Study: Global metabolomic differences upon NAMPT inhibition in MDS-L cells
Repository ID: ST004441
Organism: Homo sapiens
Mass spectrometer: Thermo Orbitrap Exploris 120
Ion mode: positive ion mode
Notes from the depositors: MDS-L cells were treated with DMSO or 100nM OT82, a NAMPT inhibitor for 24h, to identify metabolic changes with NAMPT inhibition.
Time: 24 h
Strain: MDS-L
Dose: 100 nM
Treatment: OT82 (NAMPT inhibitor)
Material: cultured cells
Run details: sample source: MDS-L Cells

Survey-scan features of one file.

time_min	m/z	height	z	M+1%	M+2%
0.70	662.707	1.3e5	-	-	-
0.70	658.665	1.3e5	-	-	-
0.70	556.677	1.2e5	-	-	-
0.70	692.597	1.1e5	-	-	-
0.71	240.925	4.8e5	-	-	-
0.71	502.825	3.0e5	-	-	-
0.71	424.785	2.5e5	-	-	-
0.71	140.011	2.4e5	-	-	-
0.71	580.721	2.2e5	-	-	-
0.71	494.742	2.1e5	-	-	-
0.71	542.747	2.0e5	-	-	-
0.71	520.718	1.9e5	-	-	-
0.71	600.706	1.9e5	-	-	-
0.71	480.843	1.5e5	-	-	-
0.71	484.741	1.5e5	-	-	-
0.71	524.807	1.5e5	-	-	-
0.71	366.826	1.1e5	-	-	-
0.71	114.091	9.5e4	-	-	-
0.71	622.784	8.2e4	-	-	-
0.71	452.710	7.1e4	-	-	-
0.71	82.537	6.7e4	-	-	-
0.71	496.739	2.4e5	-	-	-
0.71	578.724	1.7e5	-	-	-
0.71	718.620	1.4e5	-	-	-
0.71	478.781	1.2e5	-	-	-
0.71	440.777	1.1e5	-	-	-
0.71	636.683	1.1e5	-	-	-
0.71	195.123	8.7e4	-	-	-
0.71	338.837	8.6e4	-	-	-
0.71	438.763	8.3e4	-	-	-
0.71	904.446	6.9e4	-	-	-
0.71	604.748	6.8e4	-	-	-
0.71	722.662	5.5e4	-	-	-
0.71	74.096	4.3e5	-	-	-
0.71	500.780	1.2e5	-	-	-
0.71	720.618	9.4e4	-	-	-
0.71	536.692	7.6e4	-	-	-
0.71	454.754	6.8e4	-	-	-
0.71	550.657	6.5e4	-	-	-
0.72	171.149	2.4e5	-	-	-
0.72	580.673	6.3e4	-	-	-
0.72	616.633	6.2e4	-	-	-
0.72	554.679	4.9e4	-	-	-
0.72	105.111	4.5e4	-	-	-
0.72	312.795	4.1e4	-	-	-
0.72	174.128	9.7e4	-	-	-
0.72	638.631	6.4e4	-	-	-
0.73	83.061	6.9e4	-	-	-
0.73	448.715	6.6e4	-	-	-
0.73	224.893	5.9e4	-	-	-
0.73	652.610	5.3e4	-	-	-
0.73	680.503	7.1e4	-	-	-
0.73	520.670	6.9e4	-	-	-
0.73	730.553	6.7e4	-	-	-
0.73	88.076	6.5e4	-	-	-
0.73	612.561	6.1e4	-	-	-
0.73	712.582	5.6e4	-	-	-
0.73	608.615	5.4e4	-	-	-
0.73	750.555	4.7e4	-	-	-
0.73	438.685	4.2e4	-	-	-
0.74	708.523	9.0e4	-	-	-
0.74	276.789	5.0e4	-	-	-
0.74	488.668	4.8e4	-	-	-
0.74	386.688	4.7e4	-	-	-
0.74	164.008	4.5e4	-	-	-
0.74	666.526	1.9e5	-	-	-
0.74	844.443	1.2e5	-	-	-
0.74	724.484	1.0e5	-	-	-
0.74	866.425	7.5e4	-	-	-
0.74	786.485	7.0e4	-	-	-
0.74	840.449	6.1e4	-	-	-
0.74	764.485	5.7e4	-	-	-
0.74	340.782	5.0e4	-	-	-
0.74	766.482	4.9e4	-	-	-
0.74	560.591	4.9e4	-	-	-
0.74	800.414	4.8e4	-	-	-
0.74	394.703	4.8e4	-	-	-
0.75	784.439	1.2e5	-	-	-
0.75	624.541	1.0e5	-	-	-
0.75	722.487	1.0e5	-	-	-
0.75	620.547	1.0e5	-	-	-
0.75	706.527	9.9e4	-	-	-
0.75	694.546	9.8e4	-	-	-
0.75	578.629	9.8e4	-	-	-
0.75	682.500	8.8e4	-	-	-
0.75	846.440	8.7e4	-	-	-
0.75	786.437	7.3e4	-	-	-
0.75	686.558	7.2e4	-	-	-
0.75	610.612	7.0e4	-	-	-
0.75	500.608	6.8e4	-	-	-
0.75	778.448	6.4e4	-	-	-
0.75	626.538	6.2e4	-	-	-
0.75	726.481	6.2e4	-	-	-
0.75	798.417	6.1e4	-	-	-
0.75	554.602	6.1e4	-	-	-
0.75	796.420	5.0e4	-	-	-
0.75	848.437	4.7e4	-	-	-
0.75	560.637	4.3e4	-	-	-
0.75	478.702	3.8e4	-	-	-
0.75	548.611	4.7e5	-	-	-
0.75	604.573	2.6e5	-	-	-
0.75	664.528	1.9e5	-	-	-
0.75	324.735	1.3e5	-	-	-
0.75	746.514	1.0e5	-	-	-
0.75	718.573	7.7e4	-	-	-
0.75	784.488	7.5e4	-	-	-
0.75	568.579	7.2e4	-	-	-
0.75	380.697	6.5e4	-	-	-
0.75	674.591	6.1e4	-	-	-
0.75	752.505	5.6e4	-	-	-
0.75	720.490	5.6e4	-	-	-
0.75	670.520	5.4e4	-	-	-
0.75	858.420	5.2e4	-	-	-
0.75	728.479	4.7e4	-	-	-
0.75	696.590	4.3e4	-	-	-
0.75	782.443	1.4e5	-	-	-
0.75	636.588	1.0e5	-	-	-
0.75	704.529	8.3e4	-	-	-
0.75	502.632	7.2e4	-	-	-
0.75	202.856	6.2e4	-	-	-
0.75	99.014	6.0e4	-	-	-
0.75	864.429	5.9e4	-	-	-
0.75	502.605	4.8e4	-	-	-
0.75	444.720	4.6e4	-	-	-
0.76	668.523	1.5e5	-	-	-
0.76	566.582	1.3e5	-	-	-
0.76	780.445	1.1e5	-	-	-
0.76	266.776	8.9e4	-	-	-
0.76	408.717	7.5e4	-	-	-
0.76	113.071	7.3e4	-	-	-
0.76	440.652	7.1e4	-	-	-
0.76	586.615	6.8e4	-	-	-
0.76	199.180	6.2e4	-	-	-
0.76	466.676	5.8e4	-	-	-
0.76	752.553	5.5e4	-	-	-
0.76	133.061	4.2e4	-	-	-
0.76	602.656	6.0e4	-	-	-
0.76	452.662	5.6e4	-	-	-
0.76	556.643	4.6e4	-	-	-
0.76	185.115	3.4e4	-	-	-
0.76	640.677	3.3e4	-	-	-
0.76	490.702	3.2e4	-	-	-
0.77	290.803	1.3e5	-	-	-
0.77	322.738	1.1e5	-	-	-
0.77	382.693	1.1e5	-	-	-
0.77	326.732	1.0e5	-	-	-
0.77	384.691	8.5e4	-	-	-
0.77	442.649	8.4e4	-	-	-
0.77	602.576	8.2e4	-	-	-
0.77	406.720	6.3e4	-	-	-
0.77	185.077	5.0e4	-	-	-
0.77	492.698	5.0e4	-	-	-
0.77	271.965	4.7e4	-	-	-
0.77	468.673	4.6e4	-	-	-
0.77	404.686	4.4e4	-	-	-
0.77	224.893	4.1e4	-	-	-
0.77	454.754	3.7e4	-	-	-
0.77	328.729	3.5e4	-	-	-
0.77	666.575	3.4e4	-	-	-
0.77	264.779	6.8e4	-	-	-
0.77	206.820	6.4e4	-	-	-
0.77	208.818	5.8e4	-	-	-
0.77	558.567	4.1e4	-	-	-
0.78	348.761	7.0e4	-	-	-
0.78	556.743	6.0e4	-	-	-
0.78	464.679	4.5e4	-	-	-
0.78	101.060	4.9e4	-	-	-
0.78	157.013	4.8e4	-	-	-
0.78	333.965	4.4e4	-	-	-
0.79	292.800	9.7e4	-	-	-
0.79	350.758	6.6e4	-	-	-
0.79	177.025	3.7e4	-	-	-
0.79	311.983	3.7e4	-	-	-
0.79	268.821	1.3e5	-	-	-
0.79	326.014	4.2e4	-	-	-
0.79	702.724	3.4e4	-	-	-
0.80	502.825	2.7e5	-	-	-
0.80	84.045	1.7e5	-	-	-
0.80	622.784	1.2e5	-	-	-
0.80	330.821	1.2e5	-	-	-
0.80	398.840	1.1e5	-	-	-
0.80	352.803	1.0e5	-	-	-
0.80	269.138	9.7e4	-	-	-
0.80	270.818	9.5e4	-	-	-
0.80	323.011	7.7e4	-	-	-
0.80	560.784	7.2e4	-	-	-
0.80	644.766	6.2e4	-	-	-
0.80	173.021	5.3e4	-	-	-
0.80	414.803	4.4e4	-	-	-
0.80	354.800	3.6e4	-	-	-
0.80	764.724	3.2e4	-	-	-
0.80	240.925	4.3e5	-	-	-
0.80	480.843	2.3e5	-	-	-
0.80	600.802	1.9e5	-	-	-
0.80	360.884	1.9e5	-	-	-
0.80	742.743	6.8e4	-	-	-
0.80	126.022	5.1e4	-	-	-
0.80	192.159	4.8e4	-	-	-
0.80	720.761	4.3e4	-	-	-
0.80	202.180	3.7e4	-	-	-
0.80	496.817	3.0e4	-	-	-
0.80	352.055	2.1e5	1	13	-
0.80	450.032	1.3e5	-	-	-
0.80	458.861	1.1e5	-	-	-
0.80	146.980	8.5e4	-	-	-
0.80	338.902	6.8e4	-	-	-
0.80	613.160	5.8e4	-	-	-
0.80	472.014	5.6e4	-	-	-
0.80	578.820	5.5e4	-	-	-
0.80	698.779	4.4e4	-	-	-
0.80	632.739	4.4e4	-	-	-
0.80	119.090	4.1e4	-	-	-
0.80	96.045	3.9e4	-	-	-
0.80	162.076	3.3e4	-	-	-
0.80	676.797	3.1e4	-	-	-
0.81	291.907	3.1e5	-	-	-
0.81	148.043	2.5e5	-	-	-
0.81	144.982	1.8e5	-	-	-
0.81	370.839	1.4e5	-	-	-
0.81	490.798	7.1e4	-	-	-
0.81	139.050	4.5e4	-	-	-
0.81	293.907	3.9e4	-	-	-
0.81	290.873	3.0e4	-	-	-
0.81	182.081	4.7e5	1	10	-
0.81	150.058	3.3e5	-	-	-
0.81	176.055	3.1e5	-	-	-
0.81	272.862	1.3e5	-	-	-
0.81	198.037	1.3e5	-	-	-
0.81	220.019	1.3e5	-	-	-
0.81	392.821	1.2e5	-	-	-
0.81	313.889	1.1e5	-	-	-
0.81	158.045	1.0e5	-	-	-
0.81	165.055	9.7e4	-	-	-
0.81	348.857	7.9e4	-	-	-
0.81	134.045	6.8e4	-	-	-
0.81	512.780	6.3e4	-	-	-
0.81	166.053	5.2e4	-	-	-
0.81	220.118	5.2e4	-	-	-
0.81	178.993	4.2e4	-	-	-
0.81	218.139	4.0e4	-	-	-
0.81	215.016	3.4e4	-	-	-
0.81	154.086	3.4e4	-	-	-
0.82	229.907	3.7e5	-	-	-
0.82	251.889	1.9e5	-	-	-
0.82	170.961	9.3e4	-	-	-
0.82	173.957	4.6e4	-	-	-
0.82	270.933	4.2e4	-	-	-
0.82	213.983	3.9e4	-	-	-
0.82	167.079	3.2e4	-	-	-
0.82	203.975	3.7e4	-	-	-
0.82	131.053	3.1e4	-	-	-
0.82	191.885	3.0e4	-	-	-
0.83	146.165	1.3e5	-	-	-
0.83	173.960	6.7e4	-	-	-
0.83	189.972	3.5e4	-	-	-
0.83	109.022	3.5e4	-	-	-
0.83	534.762	3.4e4	-	-	-
0.83	131.930	3.3e5	-	-	-
0.83	149.940	2.9e5	-	-	-
0.83	151.937	8.8e4	-	-	-
0.83	163.956	4.1e4	-	-	-
0.83	332.818	3.6e4	-	-	-
0.84	110.522	7.7e4	-	-	-
0.84	253.886	6.7e4	-	-	-
0.84	344.059	5.0e4	-	-	-
0.84	190.967	3.9e4	-	-	-
0.84	275.935	3.6e4	-	-	-
0.84	593.158	3.2e4	-	-	-
0.84	174.957	1.8e5	-	-	-
0.84	231.904	1.2e5	-	-	-
0.84	189.888	4.5e4	-	-	-
0.84	157.013	4.0e4	-	-	-
0.84	133.930	3.5e4	-	-	-
0.84	171.959	3.1e4	-	-	-
0.84	129.055	4.4e4	-	-	-
0.84	134.039	3.2e4	-	-	-
0.85	176.954	4.7e4	-	-	-
0.85	268.891	3.7e4	-	-	-
0.86	125.986	1.2e5	-	-	-
0.86	133.927	1.0e5	-	-	-
0.86	428.037	9.6e4	-	-	-
0.86	203.007	3.6e4	-	-	-
0.86	169.006	3.5e4	-	-	-
0.86	177.008	3.1e4	-	-	-
0.86	218.984	7.3e4	-	-	-
0.86	177.958	7.3e4	-	-	-
0.86	250.880	3.0e4	-	-	-
0.87	178.949	3.2e4	-	-	-
0.87	176.952	6.4e4	-	-	-
0.87	119.029	3.4e4	-	-	-
0.88	182.029	1.0e5	-	-	-
0.88	238.952	7.4e4	-	-	-
0.89	225.956	3.1e4	-	-	-
0.89	236.957	1.9e5	-	-	-
0.89	168.983	6.9e4	-	-	-
0.89	134.045	4.7e4	-	-	-
0.89	222.112	4.2e4	-	-	-
0.89	211.941	4.2e5	-	-	-
0.89	176.055	2.0e5	-	-	-
0.89	148.043	1.1e5	-	-	-
0.89	150.058	9.3e4	-	-	-
0.89	448.291	9.3e4	1	28	-
0.89	175.955	8.2e4	-	-	-
0.89	613.160	7.9e4	-	-	-
0.89	251.972	3.6e4	-	-	-
0.89	119.029	3.3e4	-	-	-
0.89	140.987	3.1e4	-	-	-
0.90	166.053	1.2e5	-	-	-
0.90	198.037	1.1e5	-	-	-
0.90	213.941	6.9e4	-	-	-
0.90	237.955	5.5e4	-	-	-
0.90	224.128	5.4e4	-	-	-
0.90	158.045	5.2e4	-	-	-
0.90	172.097	3.7e4	-	-	-
0.90	220.019	3.7e4	-	-	-
0.90	227.011	3.4e4	-	-	-
0.90	209.945	3.0e4	-	-	-
0.90	105.520	1.8e5	-	-	-
0.90	127.979	1.4e5	-	-	-
0.90	117.982	8.1e4	-	-	-
0.90	117.006	7.1e4	-	-	-
0.90	101.012	6.2e4	-	-	-
0.90	194.938	3.7e4	-	-	-
0.91	234.957	4.8e5	-	-	-
0.91	68.993	1.8e5	-	-	-
0.91	108.001	9.1e4	-	-	-
0.91	239.935	5.6e4	-	-	-
0.91	260.972	4.5e4	-	-	-
0.91	145.097	3.3e4	-	-	-
0.91	229.975	3.0e4	-	-	-
0.91	145.990	7.8e4	-	-	-
0.91	133.515	5.9e4	-	-	-
0.91	191.935	5.1e4	-	-	-
0.91	176.952	4.3e4	-	-	-
0.91	136.076	4.0e4	-	-	-
0.91	173.985	3.4e4	-	-	-
0.92	322.077	1.2e5	-	-	-
0.92	165.055	1.2e5	-	-	-
0.92	120.027	3.3e4	-	-	-
0.92	190.071	3.2e4	-	-	-
0.93	126.987	1.6e5	-	-	-
0.93	360.829	4.6e4	-	-	-
0.93	101.010	4.2e4	-	-	-
0.93	232.961	3.3e4	-	-	-
0.93	195.968	1.3e5	-	-	-
0.94	68.993	2.5e5	-	-	-
0.94	183.084	5.0e4	-	-	-
0.94	88.503	3.4e4	-	-	-
0.94	273.097	7.4e4	-	-	-
0.94	327.080	5.0e4	-	-	-
0.94	87.100	3.4e4	-	-	-
0.94	144.957	7.1e4	-	-	-
0.95	91.028	1.0e5	-	-	-
0.96	186.009	1.1e5	-	-	-
0.96	228.899	5.1e4	-	-	-
0.96	203.975	5.0e4	-	-	-
0.96	92.504	3.7e4	-	-	-
0.96	149.961	3.7e4	-	-	-
0.96	200.930	3.4e4	-	-	-
0.96	190.988	4.7e5	-	-	-
0.96	126.972	4.2e5	-	-	-
0.96	257.902	3.6e5	-	-	-
0.96	142.966	2.8e5	-	-	-
0.96	137.988	2.6e5	-	-	-
0.96	186.993	2.2e5	-	-	-
0.96	224.948	2.2e5	-	-	-
0.96	144.982	2.1e5	-	-	-
0.96	214.004	2.0e5	-	-	-
0.96	201.927	2.0e5	-	-	-
0.96	162.993	1.1e5	-	-	-
0.96	119.029	8.1e4	-	-	-
0.96	327.860	5.2e4	-	-	-
0.96	274.388	4.3e4	-	-	-
0.96	289.905	4.0e4	-	-	-
0.96	194.938	4.0e4	-	-	-
0.96	246.394	3.4e4	-	-	-
0.96	98.060	3.3e4	-	-	-
0.96	89.002	3.0e4	-	-	-
0.97	161.970	1.0e5	-	-	-
0.97	106.520	6.3e4	-	-	-
0.97	259.394	3.8e4	-	-	-
0.97	185.983	1.4e5	-	-	-
0.97	101.012	7.9e4	-	-	-
0.97	125.536	3.0e4	-	-	-
0.98	109.023	1.4e5	-	-	-
0.98	305.098	1.0e5	-	-	-
0.98	331.916	5.4e4	-	-	-
0.98	181.996	3.6e4	-	-	-
0.98	113.029	3.2e4	-	-	-
0.98	231.916	2.6e5	-	-	-
0.98	355.855	1.6e5	-	-	-
0.98	485.812	1.6e5	1	20	-
0.98	260.391	1.3e5	-	-	-
0.98	173.977	9.7e4	-	-	-
0.98	174.944	9.3e4	-	-	-
0.98	140.996	9.0e4	-	-	-
0.98	256.904	6.9e4	-	-	-
0.98	98.016	4.8e4	-	-	-
0.98	142.991	4.4e4	-	-	-
0.98	257.408	3.9e4	-	-	-
